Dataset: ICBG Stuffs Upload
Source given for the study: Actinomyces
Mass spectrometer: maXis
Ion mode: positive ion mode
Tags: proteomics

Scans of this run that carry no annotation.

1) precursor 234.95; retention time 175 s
234.95 <10000>
225.01 <2283>
216.94 <2374>
215.96 <2329>
212.93 <2283>
201.95 <2649>
198.93 <5801>
196.90 <2238>
186.99 <2283>
174.98 <2603>
168.93 <2739>
165.43 <2739>
163.91 <2421>
159.41 <2649>
158.93 <2238>
146.01 <2603>
139.43 <3013>
137.49 <2238>

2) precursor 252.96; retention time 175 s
252.96 <3711>
248.78 <2445>
235.96 <2227>
234.95 <10000>
218.93 <3362>
217.01 <2140>
216.94 <7378>
213.94 <2184>
199.91 <3318>
198.93 <5806>
198.87 <2358>
183.91 <2227>
180.92 <2883>
167.92 <2314>
146.95 <2489>
138.96 <4585>
134.54 <2184>
130.98 <2445>

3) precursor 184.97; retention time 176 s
172.96 <2585>
170.96 <2390>
164.15 <2341>
163.97 <2830>
154.96 <3220>
143.98 <2683>
142.98 <2537>
133.98 <7559>
125.98 <2634>
125.47 <2732>
124.97 <2830>
115.97 <4194>
106.96 <10000>
98.00 <2585>
97.96 <3318>
94.14 <3416>
93.08 <2390>
88.95 <3269>

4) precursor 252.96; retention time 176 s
252.97 <2347>
248.43 <2651>
236.95 <3086>
234.95 <10000>
222.42 <2391>
216.94 <5654>
204.95 <2478>
200.93 <2435>
198.93 <9175>
183.94 <2261>
181.92 <3347>
174.99 <2391>
171.93 <2610>
167.91 <2217>
166.90 <2174>
144.45 <2957>
131.00 <2261>
96.99 <2435>

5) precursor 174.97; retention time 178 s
174.97 <10000>
158.97 <2271>
156.96 <6045>
153.96 <1582>
147.95 <1428>
145.48 <1786>
142.99 <2474>
140.96 <1353>
138.95 <2781>
122.95 <1786>
120.95 <2142>
119.02 <1531>
111.57 <1632>
88.95 <1531>
88.89 <1735>
73.26 <1377>
66.64 <1353>
55.39 <1377>

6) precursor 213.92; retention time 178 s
196.94 <2891>
171.12 <3296>
168.92 <2832>
164.96 <3525>
163.97 <3643>
156.98 <3005>
155.95 <3757>
142.99 <6592>
138.97 <2832>
135.08 <3296>
134.98 <3296>
133.98 <3699>
124.98 <10000>
116.93 <3123>
116.89 <3064>
115.97 <7920>
97.96 <5435>
90.95 <3296>

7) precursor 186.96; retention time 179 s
173.47 <5327>
172.87 <4099>
158.97 <4182>
153.96 <4016>
135.97 <3853>
135.48 <4263>
134.94 <5493>
134.43 <4590>
133.98 <7627>
125.97 <4263>
125.48 <5083>
116.93 <4590>
116.47 <4509>
109.46 <4426>
107.47 <10000>
97.96 <3772>
76.65 <5083>
72.94 <4016>

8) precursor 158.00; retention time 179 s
152.95 <2825>
142.99 <7085>
138.95 <2288>
134.94 <5786>
133.98 <10000>
125.97 <4260>
125.47 <2197>
124.97 <4304>
122.96 <4395>
120.95 <2242>
116.94 <3452>
116.47 <2377>
115.97 <6729>
106.96 <2152>
98.60 <2108>
97.96 <4126>
89.46 <2152>
77.08 <2063>

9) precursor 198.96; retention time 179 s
176.98 <2717>
176.79 <3010>
174.97 <10000>
171.98 <2427>
158.97 <4854>
157.97 <2379>
156.97 <4709>
156.96 <7959>
154.39 <2233>
140.96 <4272>
139.95 <3447>
138.96 <6992>
134.94 <3398>
126.93 <2233>
122.95 <4465>
120.96 <5825>
78.68 <2185>
71.28 <2476>

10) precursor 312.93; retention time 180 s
312.93 <3862>
294.96 <2646>
294.92 <10000>
293.86 <2751>
287.90 <2856>
278.90 <3545>
276.91 <8096>
275.90 <3069>
273.89 <2434>
260.94 <2646>
258.90 <7568>
244.47 <2328>
233.38 <2910>
232.97 <2380>
168.46 <2380>
168.00 <3123>
151.79 <2964>
149.44 <2646>

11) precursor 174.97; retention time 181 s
175.01 <3606>
174.97 <7051>
159.00 <3059>
157.96 <4536>
156.96 <10000>
154.96 <3115>
147.97 <3225>
139.95 <3059>
138.95 <6392>
136.94 <3169>
133.98 <2952>
121.96 <2952>
120.94 <7979>
119.44 <2896>
118.93 <2952>
106.96 <2732>
100.95 <3279>
87.10 <3169>

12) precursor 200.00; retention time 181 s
195.00 <2297>
192.98 <2388>
178.93 <1982>
175.97 <3242>
174.98 <9233>
170.44 <2207>
162.06 <2117>
160.97 <1982>
158.97 <3784>
157.97 <2072>
157.53 <2072>
156.97 <10000>
152.96 <1892>
140.96 <4280>
138.96 <3198>
136.98 <2703>
120.95 <1847>
76.83 <1937>

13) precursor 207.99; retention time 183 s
195.07 <3645>
194.92 <3542>
184.97 <10000>
183.01 <4792>
176.90 <4062>
175.94 <4688>
174.99 <5415>
172.99 <3750>
169.43 <4688>
168.92 <4688>
158.97 <4062>
153.09 <4375>
149.02 <3958>
140.95 <3855>
122.95 <3855>
120.95 <5000>
115.97 <4062>
104.96 <4895>

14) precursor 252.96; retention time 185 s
252.95 <1995>
243.09 <1564>
240.94 <1482>
234.94 <6685>
216.94 <5308>
208.93 <1644>
201.95 <1671>
199.93 <1671>
198.93 <10000>
186.94 <2910>
180.92 <3450>
176.11 <1510>
168.93 <1348>
159.94 <1564>
120.81 <1617>
106.28 <1887>
89.65 <1375>
62.55 <1455>

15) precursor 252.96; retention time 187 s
252.96 <4124>
234.95 <10000>
225.92 <1855>
222.42 <1924>
218.95 <2817>
216.94 <5840>
207.90 <1959>
206.91 <2096>
202.90 <1787>
198.93 <4570>
195.55 <1753>
191.93 <1855>
180.92 <1719>
171.02 <1753>
151.91 <1855>
56.57 <1890>
55.42 <1890>
50.17 <1683>

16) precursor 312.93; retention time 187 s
312.92 <1909>
294.91 <4275>
278.92 <3445>
276.90 <10000>
267.92 <2117>
260.91 <2200>
258.90 <4233>
257.44 <2283>
237.88 <2075>
217.05 <1785>
214.13 <1951>
211.85 <1868>
200.88 <1951>
183.29 <2075>
168.52 <1702>
161.02 <1909>
135.32 <1868>
99.16 <1992>

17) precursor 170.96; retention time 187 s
170.96 <2288>
158.98 <3220>
156.00 <2712>
152.97 <3899>
145.95 <4915>
138.95 <3645>
134.94 <10000>
133.98 <5083>
124.97 <2288>
118.44 <1440>
117.93 <3899>
117.25 <932>
116.93 <4407>
115.97 <4915>
102.96 <3220>

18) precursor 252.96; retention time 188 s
253.00 <888>
252.95 <3247>
235.96 <2389>
234.95 <10000>
222.94 <827>
218.93 <858>
216.94 <2910>
214.56 <1072>
208.93 <2312>
200.95 <858>
199.93 <1332>
198.93 <4993>
187.93 <812>
180.92 <1301>
176.90 <1394>
156.97 <1317>
118.97 <812>
92.94 <919>

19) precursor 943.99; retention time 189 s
943.99 <10000>
938.14 <940>
868.00 <3674>
763.68 <3931>
682.70 <3418>
547.93 <2478>
444.32 <4443>
215.43 <427>
105.04 <4272>
52.50 <2393>

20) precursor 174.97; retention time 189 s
174.98 <10000>
168.96 <3840>
156.96 <6665>
154.94 <2898>
150.96 <3262>
142.99 <3914>
138.95 <5146>
136.95 <2971>
135.99 <3406>
134.94 <3479>
133.98 <4709>
124.97 <3333>
120.95 <3262>
120.90 <4709>
116.93 <2681>
115.97 <2827>
92.67 <3406>
58.14 <2898>

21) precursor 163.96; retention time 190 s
154.96 <2412>
143.98 <2412>
137.24 <1059>
134.98 <1882>
134.95 <2000>
133.98 <10000>
126.97 <3352>
125.98 <2588>
124.98 <3059>
120.94 <1588>
116.97 <2354>
115.97 <4412>
106.97 <3765>
99.95 <2118>
97.96 <2646>
92.63 <2883>
88.95 <3176>
73.27 <1353>

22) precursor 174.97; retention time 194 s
174.97 <7954>
163.97 <2773>
158.96 <2500>
156.96 <10000>
143.98 <2727>
139.68 <2410>
138.95 <7998>
137.57 <2363>
137.45 <2954>
130.97 <2273>
124.97 <2318>
115.97 <2273>
110.52 <2590>
97.96 <2455>
88.95 <2910>
83.11 <2228>
62.33 <2228>
59.84 <2228>

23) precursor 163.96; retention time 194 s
156.96 <5166>
154.49 <5166>
138.97 <4834>
136.95 <4944>
135.12 <1428>
134.99 <5605>
134.95 <2637>
133.98 <8901>
124.98 <4065>
121.94 <3735>
118.93 <6372>
113.25 <2747>
107.96 <4065>
106.96 <10000>
99.76 <1868>
97.95 <2527>
51.28 <6924>
45.22 <4504>

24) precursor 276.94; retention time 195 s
243.43 <4426>
236.98 <4121>
234.95 <8550>
216.94 <6108>
214.92 <4426>
200.93 <4426>
199.93 <7021>
199.80 <4810>
198.93 <10000>
194.91 <4199>
191.58 <3359>
183.91 <4580>
182.44 <5112>
175.98 <3511>
152.96 <3816>
151.49 <3970>
134.94 <3816>
111.52 <3359>

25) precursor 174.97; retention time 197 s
174.98 <10000>
164.97 <1511>
158.96 <2959>
156.96 <7427>
152.28 <1447>
140.96 <1832>
138.95 <3955>
138.82 <1447>
134.94 <1639>
133.98 <1511>
124.97 <1639>
122.95 <2316>
120.96 <2476>
118.93 <1415>
116.63 <1736>
100.24 <1672>
86.32 <1415>
61.14 <1865>

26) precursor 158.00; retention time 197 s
153.04 <1102>
152.95 <2678>
143.48 <3071>
138.93 <2756>
134.94 <4646>
134.48 <4172>
133.98 <10000>
131.06 <1969>
124.98 <4172>
116.93 <4094>
116.47 <3228>
106.96 <3386>
98.46 <4094>
97.96 <866>
89.17 <1497>
57.68 <2913>

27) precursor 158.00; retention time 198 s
143.99 <4143>
143.48 <3286>
142.99 <10000>
142.96 <3713>
134.98 <4500>
134.94 <9072>
133.98 <7856>
124.97 <6641>
116.93 <6143>
115.97 <3857>
109.81 <3787>
107.46 <3428>
106.97 <3572>
98.96 <3071>
98.46 <4785>
97.96 <3428>
88.95 <4644>
49.41 <3572>

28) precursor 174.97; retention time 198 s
174.97 <9717>
166.96 <3181>
163.97 <3125>
162.05 <2556>
158.98 <2727>
157.96 <4204>
156.96 <10000>
148.95 <2615>
138.95 <6934>
134.48 <3069>
133.98 <3125>
133.96 <3125>
126.00 <2615>
120.94 <3125>
116.93 <2727>
115.97 <3069>
115.14 <3296>
100.95 <2783>

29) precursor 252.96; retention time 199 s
252.99 <2673>
252.95 <3635>
239.93 <2354>
236.94 <3049>
235.95 <3635>
234.95 <10000>
217.94 <7861>
216.98 <4385>
216.94 <6899>
208.93 <2620>
203.91 <2996>
200.93 <2566>
199.92 <3423>
198.93 <7432>
180.92 <5024>
135.90 <2406>
120.94 <2888>
57.26 <2406>

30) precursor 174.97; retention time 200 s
174.97 <8262>
170.96 <4272>
158.97 <4460>
157.96 <3755>
156.96 <6152>
148.95 <2817>
145.95 <3474>
143.48 <3333>
142.98 <2676>
140.97 <3286>
138.95 <10000>
124.97 <4836>
120.96 <3145>
115.97 <3193>
106.96 <2629>
98.96 <3052>
67.75 <2817>
65.26 <3428>

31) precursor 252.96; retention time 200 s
236.94 <1783>
234.95 <10000>
229.79 <1592>
221.93 <1625>
218.93 <1752>
216.94 <3503>
210.24 <1560>
198.93 <4458>
187.29 <1910>
183.32 <1847>
174.93 <1625>
170.92 <1560>
168.92 <1656>
158.93 <1752>
150.91 <1688>
128.27 <1656>
106.98 <2070>
71.58 <1720>

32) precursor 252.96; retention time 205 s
252.96 <3320>
248.93 <2061>
235.94 <5571>
234.95 <9849>
216.94 <5000>
208.93 <2023>
204.94 <2328>
198.93 <10000>
196.94 <1985>
183.92 <2023>
176.90 <2137>
142.10 <1908>
135.95 <2252>
134.95 <2137>
111.98 <2100>
80.65 <2175>
74.88 <2290>
53.06 <1985>

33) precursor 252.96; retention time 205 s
252.96 <2303>
250.72 <1637>
234.95 <10000>
216.94 <6426>
208.94 <1545>
201.45 <1484>
199.92 <3120>
198.93 <3181>
194.24 <1637>
186.06 <1484>
168.92 <1484>
162.35 <1606>
139.23 <1909>
134.96 <1848>
129.95 <1455>
116.18 <1727>
97.99 <1576>
83.51 <1455>

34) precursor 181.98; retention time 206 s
174.97 <3762>
163.01 <3665>
154.96 <5840>
143.96 <4060>
142.99 <4355>
140.96 <3665>
138.97 <6929>
133.97 <6235>
125.48 <4456>
124.98 <5742>
122.97 <4456>
116.93 <4060>
115.97 <10000>
104.95 <4258>
101.95 <5742>
98.46 <6138>
97.96 <5742>
88.95 <5942>

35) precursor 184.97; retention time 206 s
172.97 <4150>
164.97 <4150>
163.97 <4082>
155.49 <3674>
152.96 <3401>
142.99 <3809>
134.98 <3469>
133.98 <9795>
129.91 <3401>
125.98 <4014>
124.99 <4014>
124.97 <10000>
116.97 <3606>
115.97 <7280>
106.96 <3945>
98.95 <3743>
97.96 <3606>
88.95 <3469>

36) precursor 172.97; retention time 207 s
170.97 <3474>
166.95 <3689>
156.96 <8511>
138.97 <5674>
138.95 <10000>
137.31 <2908>
135.94 <2979>
134.94 <2625>
133.98 <3618>
124.97 <3972>
120.95 <2837>
118.94 <2837>
116.97 <4468>
116.93 <7163>
112.82 <2837>
108.96 <3760>
88.95 <2908>
78.31 <3403>

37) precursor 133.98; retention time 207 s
133.98 <10000>
124.98 <3262>
120.92 <3804>
116.94 <4348>

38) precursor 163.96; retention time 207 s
157.95 <3862>
154.96 <5249>
153.97 <4556>
142.98 <4753>
134.94 <3367>
133.98 <3862>
125.48 <5347>
124.97 <4951>
124.88 <4753>
120.94 <3960>
118.93 <4158>
116.93 <10000>
115.97 <4556>
108.96 <6636>
106.97 <5942>
93.39 <4456>
88.95 <4355>
56.32 <4355>

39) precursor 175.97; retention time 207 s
175.98 <3481>
168.92 <3546>
162.98 <3160>
160.10 <3031>
158.96 <2968>
156.96 <10000>
140.97 <3225>
138.95 <5225>
136.97 <3546>
133.98 <3870>
122.96 <3290>
120.95 <3676>
119.93 <2773>
107.96 <3806>
103.60 <3806>
90.93 <2838>
85.72 <3420>
72.28 <3546>

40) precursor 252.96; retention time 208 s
252.96 <2632>
236.95 <2427>
235.95 <1462>
234.98 <1492>
234.95 <10000>
231.93 <1550>
221.92 <1989>
219.95 <1783>
217.93 <1637>
216.98 <1871>
216.94 <3101>
213.30 <1608>
199.17 <1550>
198.96 <1521>
198.93 <6143>
183.91 <1433>
176.89 <1550>
64.28 <1578>

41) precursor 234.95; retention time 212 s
234.95 <6787>
216.93 <7144>
200.92 <4197>
198.93 <10000>
191.94 <5537>
185.92 <4910>
184.95 <4731>
178.92 <4910>
176.90 <5000>
168.93 <5537>
156.98 <5713>
156.15 <4106>
144.79 <4197>
142.95 <4197>
120.96 <4375>
97.96 <5181>
96.93 <5000>
60.59 <4285>

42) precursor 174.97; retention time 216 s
174.97 <2971>
165.47 <1571>
163.98 <1571>
156.96 <10000>
156.47 <1658>
145.95 <1771>
142.99 <1714>
138.97 <3943>
138.95 <4285>
137.51 <1628>
135.63 <1686>
133.98 <1515>
128.99 <1658>
122.95 <1600>
119.49 <2000>
116.93 <1971>
115.97 <3601>
93.31 <1658>

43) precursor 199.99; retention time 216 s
194.91 <3601>
192.97 <2450>
186.93 <2700>
176.97 <4299>
175.00 <2749>
174.98 <3850>
158.97 <2700>
156.97 <10000>
140.96 <4351>
139.96 <2849>
138.95 <8052>
122.95 <6948>
108.76 <2350>
107.00 <2700>
101.95 <2350>
85.51 <2300>
72.74 <2450>
61.99 <2949>

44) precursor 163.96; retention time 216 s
163.97 <6172>
154.95 <4893>
143.98 <4893>
143.66 <1170>
142.99 <6382>
134.94 <7554>
134.47 <4788>
133.98 <6172>
124.97 <10000>
116.95 <4255>
116.39 <1277>
115.97 <6172>
106.96 <6597>

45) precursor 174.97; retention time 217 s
174.97 <8955>
172.97 <5830>
170.97 <5645>
160.91 <3374>
158.98 <3865>
157.98 <2944>
156.96 <10000>
150.95 <3005>
143.98 <3435>
142.98 <3066>
139.95 <3804>
138.96 <7974>
134.94 <6626>
129.46 <3252>
125.47 <3313>
122.95 <5029>
115.97 <3496>
89.95 <2883>

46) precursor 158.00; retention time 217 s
143.99 <2532>
142.98 <3025>
138.96 <2715>
135.98 <2964>
134.98 <3210>
134.94 <3518>
133.98 <10000>
126.97 <2900>
125.98 <3396>
124.97 <3210>
116.97 <2715>
116.47 <2964>
115.97 <3518>
106.97 <5371>
98.46 <3025>
94.00 <3518>
88.97 <3704>
53.75 <3396>

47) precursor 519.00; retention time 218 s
470.85 <4133>
467.48 <4211>
440.80 <3384>
433.94 <3081>
433.01 <3157>
418.27 <3384>
405.81 <3535>
396.11 <3984>
385.87 <3008>
370.87 <3081>
366.84 <4060>
359.87 <3457>
334.86 <3008>
321.94 <3008>
312.46 <10000>
310.84 <3081>
247.93 <3008>
220.88 <3308>

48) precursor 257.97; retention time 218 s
252.97 <5049>
252.94 <3862>
245.11 <4158>
237.93 <4060>
236.94 <5444>
235.95 <5645>
233.00 <3762>
223.05 <5942>
216.94 <9404>
203.97 <4951>
201.93 <5049>
198.93 <10000>
182.91 <4060>
161.99 <5547>
147.12 <5249>
146.01 <7129>
138.96 <3862>
134.60 <3762>

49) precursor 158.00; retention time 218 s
152.95 <4656>
142.99 <7930>
140.96 <3965>
138.96 <4053>
136.96 <4312>
135.94 <4053>
135.47 <4224>
134.98 <4568>
134.94 <4827>
133.98 <10000>
116.95 <3879>
116.93 <7153>
115.97 <9224>
106.97 <5430>
88.98 <3794>
88.95 <5947>
51.19 <3879>
45.52 <4053>

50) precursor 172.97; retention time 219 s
156.96 <10000>
152.96 <6816>
138.95 <8887>
134.97 <2888>
133.98 <4519>
130.06 <3481>
129.01 <3110>
124.97 <3481>
123.19 <4443>
120.95 <2371>
118.94 <4221>
116.97 <3999>
116.93 <4221>
115.97 <3999>
105.40 <2888>
104.01 <2593>
88.98 <2964>
62.06 <4519>

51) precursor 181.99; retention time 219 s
174.99 <3799>
158.97 <4187>
152.96 <3721>
148.98 <3877>
145.95 <6978>
142.99 <7905>
134.98 <3643>
134.94 <10000>
133.98 <4341>
126.96 <4573>
125.47 <4031>
125.00 <4031>
124.97 <8760>
121.78 <4109>
115.97 <5347>
106.97 <4031>
97.96 <4419>
57.10 <5039>

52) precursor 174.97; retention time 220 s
174.97 <6157>
174.92 <2759>
171.77 <2413>
158.51 <2561>
156.96 <10000>
152.95 <2759>
150.96 <3398>
142.98 <3005>
139.95 <3843>
138.95 <8027>
136.98 <2217>
136.96 <2413>
134.98 <2710>
130.32 <2365>
124.97 <2856>
107.46 <3301>
106.98 <2710>
80.96 <2316>

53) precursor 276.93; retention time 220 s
267.91 <3740>
242.91 <3452>
236.94 <3311>
234.95 <5542>
218.94 <3167>
217.95 <3596>
216.94 <7192>
209.55 <4246>
200.93 <3669>
198.93 <2949>
194.90 <10000>
188.89 <3596>
176.91 <3311>
127.06 <3167>
116.93 <2878>
112.93 <2878>
110.30 <3381>
72.36 <2949>

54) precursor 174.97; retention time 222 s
174.97 <7480>
173.00 <3496>
170.95 <3286>
160.98 <3147>
156.96 <10000>
152.95 <3218>
140.95 <3076>
138.95 <3428>
130.44 <3567>
122.95 <3218>
120.94 <2798>
119.56 <3286>
116.93 <2937>
115.97 <3286>
101.15 <3706>
97.07 <4824>
79.14 <2866>
75.09 <3845>

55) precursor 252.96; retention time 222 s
252.96 <7490>
236.94 <2947>
235.00 <2610>
234.95 <8164>
218.93 <2656>
217.94 <3525>
216.94 <8359>
208.93 <3574>
205.94 <2898>
200.92 <2754>
199.92 <2512>
198.92 <10000>
192.47 <2849>
190.42 <3286>
180.92 <3914>
160.91 <2610>
155.92 <2416>
144.58 <2561>

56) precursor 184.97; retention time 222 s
163.97 <1792>
156.95 <2417>
154.96 <3167>
144.00 <2125>
142.99 <4126>
139.21 <2167>
134.97 <2084>
134.95 <3792>
133.98 <4126>
127.94 <2167>
124.97 <10000>
122.96 <2333>
115.97 <1875>
106.96 <2208>
104.02 <1917>
97.99 <2042>
97.96 <2042>
89.95 <2333>

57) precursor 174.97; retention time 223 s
174.97 <5342>
172.96 <2367>
158.96 <2900>
157.96 <1755>
157.59 <2061>
156.96 <8169>
140.95 <3320>
139.65 <2443>
138.95 <10000>
124.98 <1947>
121.02 <1947>
120.96 <1870>
118.93 <1832>
118.09 <2061>
115.97 <1985>
63.55 <1718>
58.84 <1985>
55.28 <1718>

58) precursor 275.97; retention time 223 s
251.04 <2341>
239.94 <2830>
238.43 <2390>
236.98 <2195>
234.95 <10000>
234.40 <3123>
222.90 <2292>
216.97 <2390>
216.94 <6001>
214.92 <2488>
202.99 <2537>
198.93 <5757>
192.93 <2146>
170.97 <2732>
144.10 <2390>
134.94 <5562>
116.22 <2244>
102.44 <2292>

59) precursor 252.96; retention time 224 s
252.96 <5835>
238.97 <2407>
236.98 <3286>
235.96 <2314>
235.94 <2361>
234.95 <10000>
218.96 <3425>
218.94 <2407>
217.92 <3796>
217.39 <2546>
216.94 <6665>
200.93 <3286>
198.93 <4583>
181.92 <2500>
180.92 <4214>
174.97 <2964>
135.91 <2593>
80.54 <2500>

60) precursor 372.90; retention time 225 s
372.92 <4722>
356.88 <4167>
354.93 <4907>
354.89 <10000>
346.86 <3333>
336.87 <7686>
332.85 <3704>
318.86 <4353>
316.87 <3982>
303.88 <6665>
268.87 <5464>
265.90 <4629>
231.89 <5835>
199.42 <3333>
180.82 <3704>
172.12 <5371>
116.94 <3518>
47.80 <4353>

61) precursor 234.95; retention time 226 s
234.95 <6558>
233.00 <4180>
218.94 <10000>
198.93 <3525>
182.94 <3853>
180.92 <3442>
161.70 <3689>
160.90 <4343>
156.97 <7539>
149.64 <3853>
144.36 <5327>
132.91 <4343>
116.93 <3853>
111.63 <5493>
110.99 <3525>
102.61 <3689>
98.63 <5083>
90.55 <4426>

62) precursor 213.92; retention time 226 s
202.96 <3774>
193.94 <2781>
191.94 <3445>
174.97 <3643>
163.44 <3113>
156.98 <3179>
145.95 <2847>
143.98 <3708>
139.46 <4702>
138.95 <3376>
136.95 <4966>
133.98 <10000>
124.98 <9800>
118.94 <3445>
116.47 <2781>
115.97 <4768>
106.96 <6621>
88.96 <2981>

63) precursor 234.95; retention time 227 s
234.95 <10000>
214.43 <5000>
211.96 <4666>
209.95 <5112>
208.92 <7891>
199.95 <6890>
199.92 <4888>
198.94 <4666>
182.91 <6558>
177.92 <6665>
170.94 <5225>
164.93 <5557>
150.97 <5112>
132.90 <3889>
129.02 <6001>
124.97 <3889>
97.08 <5000>
96.61 <4888>

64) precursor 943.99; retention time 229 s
943.96 <10000>
872.67 <3540>
840.77 <2654>
812.09 <3274>
772.08 <4602>
767.64 <2654>
705.66 <6108>
692.19 <3628>
642.08 <5400>
562.62 <443>
451.48 <2744>
290.89 <3894>

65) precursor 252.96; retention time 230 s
252.95 <7183>
236.94 <5728>
235.95 <5635>
234.95 <10000>
224.02 <5273>
216.93 <6548>
208.92 <6548>
204.94 <5181>
200.93 <5273>
198.96 <5000>
174.98 <4819>
172.96 <5181>
95.53 <5273>
94.53 <5361>
68.73 <6182>
65.98 <5093>
61.84 <4910>
45.87 <5000>

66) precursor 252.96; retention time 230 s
252.95 <2527>
245.22 <1107>
236.94 <1033>
234.95 <10000>
222.93 <1015>
216.94 <5776>
208.92 <1790>
200.92 <1292>
198.93 <5020>
195.77 <978>
194.70 <1033>
183.87 <1125>
177.90 <1808>
173.93 <1125>
158.93 <1550>
155.92 <1181>
133.91 <959>
55.30 <959>

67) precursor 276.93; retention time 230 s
267.94 <2903>
267.42 <3010>
261.91 <2473>
250.29 <2581>
249.94 <2903>
236.94 <4463>
234.95 <9678>
216.93 <10000>
213.92 <2634>
209.94 <2634>
199.94 <3010>
198.93 <7529>
194.90 <2581>
178.90 <2742>
164.63 <2473>
153.96 <2957>
122.10 <2473>
60.46 <2634>

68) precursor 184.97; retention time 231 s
176.86 <2898>
175.99 <2898>
172.97 <2615>
164.98 <2615>
163.97 <3240>
142.99 <3181>
138.95 <2671>
136.65 <2671>
134.98 <3125>
134.06 <2556>
133.98 <10000>
125.48 <3010>
124.98 <4546>
115.97 <4602>
112.96 <3010>
106.96 <2842>
104.95 <2954>
98.46 <2615>

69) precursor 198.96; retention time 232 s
186.93 <1755>
176.98 <3323>
174.97 <10000>
170.28 <1818>
169.99 <1943>
158.97 <4546>
156.97 <4922>
140.96 <3635>
138.96 <7178>
138.96 <2603>
136.83 <1661>
124.98 <2037>
122.95 <3855>
120.95 <9121>
116.93 <3574>
107.92 <1975>
66.62 <1724>
56.03 <1505>

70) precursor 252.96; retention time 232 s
252.96 <2219>
240.94 <1702>
235.95 <1520>
234.95 <10000>
223.93 <1671>
216.94 <2676>
198.93 <6719>
196.76 <1550>
191.93 <1642>
182.92 <1671>
181.09 <2006>
180.91 <2734>
168.92 <2371>
167.91 <1550>
156.98 <2949>
146.91 <1581>
136.90 <1763>
105.30 <1611>

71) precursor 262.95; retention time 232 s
252.96 <4536>
248.82 <4639>
234.95 <10000>
234.92 <5771>
218.92 <4331>
216.41 <4846>
209.89 <4331>
208.93 <4226>
200.94 <5981>
199.92 <4331>
192.95 <5054>
183.95 <5464>
182.94 <3813>
173.96 <5054>
170.96 <4331>
155.98 <5771>
107.47 <5981>
69.33 <5259>

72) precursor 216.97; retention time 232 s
213.98 <5977>
212.91 <3479>
200.95 <5000>
198.00 <4348>
192.95 <3696>
174.99 <6523>
172.13 <6196>
171.93 <5762>
171.05 <5762>
165.93 <2065>
156.95 <3804>
145.49 <6411>
140.97 <6958>
140.91 <2610>
138.95 <10000>
134.95 <3369>
132.93 <3914>
104.92 <4131>

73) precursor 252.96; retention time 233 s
252.96 <5337>
235.95 <5703>
234.95 <8589>
218.93 <6562>
216.94 <9570>
215.43 <3743>
210.96 <3435>
210.92 <2883>
208.38 <3557>
207.74 <2944>
198.93 <10000>
195.41 <3682>
180.80 <3926>
175.22 <3374>
163.96 <3621>
138.97 <3435>
134.95 <2883>
125.99 <3435>

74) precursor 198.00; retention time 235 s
177.98 <3438>
176.98 <3125>
175.96 <3906>
174.98 <8047>
166.96 <3516>
163.75 <4062>
158.97 <7578>
156.96 <7031>
140.96 <10000>
138.95 <6641>
137.76 <4297>
133.80 <3828>
129.31 <3203>
122.95 <5156>
120.96 <7578>
114.03 <3203>
99.81 <3828>
58.35 <3125>
